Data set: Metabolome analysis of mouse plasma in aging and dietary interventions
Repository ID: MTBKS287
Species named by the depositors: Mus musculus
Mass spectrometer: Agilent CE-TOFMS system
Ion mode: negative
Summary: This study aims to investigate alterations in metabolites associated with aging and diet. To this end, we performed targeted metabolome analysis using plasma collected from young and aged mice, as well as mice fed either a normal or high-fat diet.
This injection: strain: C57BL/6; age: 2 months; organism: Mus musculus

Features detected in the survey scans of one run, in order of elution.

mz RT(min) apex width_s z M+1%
58.900 7.70 4.2e3 7 - -
61.317 7.70 2.0e3 5 - -
106.025 7.70 1.8e3 7 - -
61.819 7.70 1.4e3 6 - -
92.291 7.72 3.4e3 4 - -
120.695 7.72 2.9e3 5 - -
118.046 7.72 1.7e3 6 - -
60.464 7.73 4.0e3 7 - -
120.274 7.74 5.2e3 7 - -
77.997 7.74 4.6e3 538 - -
124.040 7.74 2.4e3 7 - -
61.609 7.74 1.7e3 4 - -
121.881 7.74 1.3e3 6 - -
60.871 7.75 2.6e3 7 - -
194.983 7.75 2.2e3 13 - -
92.615 7.75 1.6e3 7 - -
58.771 7.76 4.1e3 7 - -
61.231 7.76 2.2e3 5 - -
61.354 7.76 1.9e3 5 - -
61.911 7.76 1.3e3 7 - -
92.268 7.77 3.6e3 5 - -
92.313 7.77 3.1e3 11 - -
118.698 7.77 1.6e3 7 - -
121.252 7.78 2.2e3 6 - -
121.598 7.78 1.6e3 11 - -
106.021 7.78 1.6e3 7 - -
118.305 7.79 1.9e3 5 - -
61.728 7.79 1.5e3 9 - -
120.830 7.80 2.6e3 7 - -
61.481 7.80 1.7e3 5 - -
61.865 7.80 1.3e3 4 - -
60.726 7.82 3.1e3 7 - -
61.650 7.82 1.7e3 7 - -
61.199 7.83 2.2e3 5 - -
194.988 7.83 2.1e3 7 - -
118.856 7.83 1.6e3 5 - -
120.389 7.84 4.4e3 5 - -
118.640 7.84 1.6e3 4 - -
61.586 7.84 1.6e3 5 - -
118.374 7.85 1.9e3 3 - -
